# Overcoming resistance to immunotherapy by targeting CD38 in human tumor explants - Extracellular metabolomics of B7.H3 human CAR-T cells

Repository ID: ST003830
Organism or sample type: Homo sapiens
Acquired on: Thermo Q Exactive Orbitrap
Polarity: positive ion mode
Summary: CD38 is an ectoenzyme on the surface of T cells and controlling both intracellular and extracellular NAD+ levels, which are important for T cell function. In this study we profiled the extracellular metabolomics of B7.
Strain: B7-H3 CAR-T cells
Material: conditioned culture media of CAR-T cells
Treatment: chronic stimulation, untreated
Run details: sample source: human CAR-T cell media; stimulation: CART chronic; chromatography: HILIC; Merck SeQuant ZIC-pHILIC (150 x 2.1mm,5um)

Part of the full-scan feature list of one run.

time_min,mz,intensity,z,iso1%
2.72,256.082,6.1e5,-,-
2.72,182.045,6.0e5,-,-
2.72,110.024,4.9e5,-,-
2.72,200.092,4.5e5,-,-
2.72,184.084,4.3e5,-,-
2.72,257.150,3.5e5,-,-
2.74,97.076,3.4e6,-,-
2.74,110.071,2.9e6,-,-
2.74,215.103,2.9e6,1,12
2.74,122.071,2.1e6,-,-
2.74,181.109,2.1e6,-,-
2.74,156.077,1.8e6,-,-
2.74,117.066,1.7e6,-,-
2.74,127.087,1.7e6,-,-
2.74,170.092,1.6e6,-,-
2.74,128.082,1.6e6,-,-
2.74,113.071,1.6e6,-,-
2.74,163.098,1.5e6,-,-
2.74,199.144,1.5e6,-,-
2.74,185.129,1.5e6,-,-
2.74,193.109,1.4e6,-,-
2.74,145.097,1.4e6,-,-
2.74,125.082,1.4e6,-,-
2.74,139.098,1.3e6,-,-
2.74,115.087,1.3e6,-,-
2.74,168.113,1.3e6,-,-
2.74,131.082,1.3e6,-,-
2.74,149.082,1.2e6,-,-
2.74,178.098,1.2e6,-,-
2.74,150.103,1.1e6,-,-
2.74,126.103,1.1e6,-,-
2.74,158.092,1.0e6,-,-
2.74,165.077,1.0e6,-,-
2.74,138.103,9.9e5,-,-
2.74,228.087,9.9e5,-,-
2.74,165.114,9.6e5,-,-
2.74,123.067,9.2e5,-,-
2.74,205.109,9.2e5,-,-
2.74,191.093,9.0e5,-,-
2.74,99.055,8.8e5,-,-
2.74,206.103,8.8e5,-,-
2.74,175.098,8.7e5,-,-
2.74,164.093,8.1e5,-,-
2.74,104.107,7.6e5,-,-
2.74,129.066,6.7e5,-,-
2.74,262.129,5.6e5,-,-
2.74,269.092,5.5e5,-,-
2.74,156.059,5.4e5,-,-
2.74,219.124,5.3e5,-,-
2.74,238.045,5.1e5,-,-
2.74,74.097,5.0e5,-,-
2.74,117.102,5.0e5,-,-
2.74,269.139,4.9e5,-,-
2.74,304.139,4.9e5,-,-
2.74,156.102,4.7e5,-,-
2.74,152.093,4.3e5,-,-
2.74,243.134,4.3e5,-,-
2.74,86.096,4.1e5,-,-
2.74,289.118,4.0e5,-,-
2.74,170.101,3.7e5,-,-
2.76,323.106,8.0e5,-,-
2.76,210.076,4.2e5,-,-
2.78,211.108,2.9e6,1,12
2.78,214.071,2.7e6,1,10
2.78,139.050,7.3e5,-,-
2.78,500.197,4.7e5,-,-
2.78,283.093,4.0e5,-,-
2.78,158.053,3.9e5,-,-
2.80,228.048,5.2e5,-,-
2.80,250.092,3.6e5,-,-
2.82,161.071,1.3e6,-,-
2.82,221.092,1.1e6,-,-
2.82,188.093,1.0e6,-,-
2.82,206.066,8.7e5,-,-
2.82,235.108,3.6e5,-,-
2.84,202.180,3.2e6,1,14
2.84,102.055,3.0e6,-,-
2.84,85.076,1.6e6,-,-
2.84,157.170,8.8e5,-,-
2.84,139.039,7.4e5,-,-
2.84,476.092,5.3e5,-,-
2.84,156.072,4.6e5,-,-
2.84,156.060,4.4e5,-,-
2.84,262.092,4.1e5,-,-
2.84,488.197,4.0e5,-,-
2.84,277.064,3.5e5,-,-
2.84,122.060,3.4e5,-,-
2.86,227.066,2.0e6,-,-
2.86,188.056,1.7e6,-,-
2.86,187.060,1.1e6,-,-
2.86,268.129,8.0e5,-,-
2.86,244.082,6.7e5,-,-
2.86,273.108,6.7e5,-,-
2.86,280.102,5.3e5,-,-
2.86,130.050,5.2e5,-,-
2.86,108.044,4.9e5,-,-
2.86,172.060,4.8e5,-,-
2.88,162.103,2.0e6,1,11
2.88,143.045,3.7e5,-,-
2.88,219.113,3.6e5,-,-
